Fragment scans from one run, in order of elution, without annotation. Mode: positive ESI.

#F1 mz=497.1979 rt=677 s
226.9505[100]
455.3127[73]
494.5630[33]
495.2448[28]
456.3140[24]
495.5791[24]
452.4803[19]
158.9617[19]
495.2901[18]
453.4861[15]

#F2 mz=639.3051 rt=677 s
226.9487[100]
472.3449[78]
283.2589[72]
636.4351[66]
304.2522[64]
507.0014[59]
569.3132[59]
294.9548[57]
267.0818[51]
364.9398[51]

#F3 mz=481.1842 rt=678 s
441.2933[100]
442.2988[24]
149.0259[22]
315.1500[17]
413.2658[16]
445.3569[16]
170.1187[15]
221.9293[15]
257.1028[15]
256.2581[15]

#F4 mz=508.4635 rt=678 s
469.3272[100]
470.3348[28]
441.2883[25]
437.2265[19]
327.1554[14]
259.2865[13]
506.5356[13]
170.9970[13]
190.0764[13]
282.3145[13]

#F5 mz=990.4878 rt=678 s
591.2574[100]
869.5569[42]
592.2673[39]
870.5594[27]
559.2259[22]
226.9514[20]
593.2707[16]
871.5541[15]
447.8967[13]
362.9204[12]

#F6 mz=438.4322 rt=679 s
436.2861[100]
214.2581[83]
301.1694[83]
433.2305[80]
186.2149[77]
239.1532[75]
375.1983[72]
354.2850[68]
371.1565[68]
436.1260[65]

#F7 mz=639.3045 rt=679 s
311.2882[100]
304.2566[70]
249.2361[66]
635.9216[61]
283.2609[59]
637.4008[59]
637.3464[58]
287.0401[51]
362.9296[50]
595.4377[48]

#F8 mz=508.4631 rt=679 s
469.3269[100]
470.3288[29]
441.2968[22]
256.2631[13]
282.3130[13]
226.9503[12]
270.9822[10]
471.0984[10]
505.3177[10]
287.2458[8]

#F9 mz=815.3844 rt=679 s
243.9433[100]
150.1278[71]
252.8838[69]
811.5573[65]
294.9347[51]
284.1248[50]
746.6840[50]
142.9428[50]
175.1093[47]
540.3002[46]

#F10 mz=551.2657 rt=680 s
481.2570[100]
508.5443[61]
509.5395[40]
492.5496[36]
254.2860[34]
122.0975[33]
510.5539[32]
284.3047[31]
551.2612[31]
493.5504[29]

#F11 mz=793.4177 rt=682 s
537.3038[100]
497.3025[95]
226.9528[86]
539.3293[86]
498.3153[61]
727.4587[52]
791.5240[51]
200.9582[47]
438.3311[46]
238.1603[45]

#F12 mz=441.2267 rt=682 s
438.5028[100]
439.5076[51]
439.2393[13]
437.4692[10]
217.1067[9]
315.1531[9]
272.1560[8]
333.2336[8]
315.1081[7]
439.4023[7]

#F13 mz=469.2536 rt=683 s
265.9668[100]
172.1122[65]
329.1708[46]
334.2588[37]
173.1192[37]
234.0330[37]
128.1503[34]
467.3012[34]
226.9464[34]
158.9619[33]

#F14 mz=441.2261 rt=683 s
438.5029[100]
439.5074[84]
438.2383[12]
439.2311[11]
243.1639[9]
371.1612[9]
183.1001[8]
245.0571[7]
318.1779[7]
423.3725[7]

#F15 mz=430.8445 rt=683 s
226.9510[100]
158.9642[23]
429.3164[21]
227.9551[16]
353.2073[14]
362.9385[14]
311.2863[13]
294.9400[13]
229.0375[11]
428.2891[11]

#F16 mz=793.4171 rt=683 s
388.8444[100]
226.9511[99]
537.3033[90]
362.9228[87]
727.4623[83]
498.3159[80]
235.0538[61]
282.9522[58]
376.0197[58]
618.2091[57]

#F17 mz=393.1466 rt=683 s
226.9494[100]
390.2680[77]
158.9644[74]
351.0119[62]
391.1986[62]
131.0815[60]
317.1778[60]
349.2843[60]
309.1078[59]
312.1342[59]

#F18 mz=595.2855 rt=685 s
525.2860[100]
331.1694[60]
593.4249[57]
456.8342[55]
150.1293[51]
294.9393[51]
178.0942[49]
520.5686[44]
177.0866[43]
171.0672[41]

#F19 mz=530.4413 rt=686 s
226.9509[100]
485.3503[29]
254.1347[24]
158.9655[23]
460.2386[23]
431.0168[20]
455.3004[20]
231.0892[20]
325.0605[20]
455.3284[20]

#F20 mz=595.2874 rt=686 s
525.2901[100]
593.3600[98]
226.9493[91]
158.9660[86]
593.4991[79]
243.1355[68]
382.8754[68]
457.8471[66]
184.9676[64]
146.1577[59]

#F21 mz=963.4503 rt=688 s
522.5897[100]
455.3145[52]
469.3195[37]
515.3860[34]
523.5960[34]
226.9502[33]
652.4505[30]
895.6026[29]
362.9251[29]
410.1270[29]

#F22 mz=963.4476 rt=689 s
522.5885[100]
523.6031[81]
659.3578[71]
226.9502[62]
707.3695[59]
704.5206[57]
705.5412[41]
311.2873[38]
235.1360[34]
189.0793[34]

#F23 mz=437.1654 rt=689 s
434.2863[100]
435.2434[47]
364.9248[42]
435.2025[40]
435.2861[38]
123.1123[38]
435.3282[38]
186.2256[37]
195.0742[37]
301.0103[37]

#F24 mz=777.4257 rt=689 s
469.3590[100]
775.4312[95]
271.0855[94]
774.2325[90]
639.3024[87]
507.9252[86]
158.9653[84]
773.5062[84]
197.0523[83]
249.1857[83]

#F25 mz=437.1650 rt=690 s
435.3822[100]
434.2851[84]
435.2855[74]
399.2487[72]
371.1532[70]
347.7870[69]
165.0124[66]
320.8625[64]
242.2821[62]
371.2158[58]

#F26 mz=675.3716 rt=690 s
673.5008[100]
401.9365[72]
419.2364[72]
675.3660[46]
363.2177[44]
642.5767[42]
467.3223[41]
336.9214[40]
404.9169[39]
499.9433[38]

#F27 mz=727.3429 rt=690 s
685.4304[100]
686.4338[44]
226.9504[36]
725.2703[26]
660.5866[24]
111.0447[24]
433.3130[21]
279.2025[20]
252.8804[19]
724.8043[19]

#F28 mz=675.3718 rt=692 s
469.9184[100]
232.9070[95]
226.9493[91]
363.2158[89]
404.9210[87]
673.4898[86]
265.9601[81]
671.4341[81]
158.9631[73]
671.4808[73]

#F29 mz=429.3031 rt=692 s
226.9512[100]
165.0907[37]
177.0887[27]
163.1091[22]
158.9612[18]
205.1214[17]
427.2788[17]
311.2977[16]
166.0972[14]
111.0447[12]

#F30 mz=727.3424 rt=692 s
685.4327[100]
686.4351[43]
252.8772[25]
660.4586[22]
725.4663[19]
226.9672[17]
492.5499[17]
225.1602[17]
373.3579[17]
522.5965[17]

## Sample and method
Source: Cyanobacteria
Instrument: maXis
Preparation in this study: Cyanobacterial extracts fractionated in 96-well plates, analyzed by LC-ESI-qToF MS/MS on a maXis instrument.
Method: LC-ESI-qToF MS/MS, maXis
Title: Cyanobacteria
Repository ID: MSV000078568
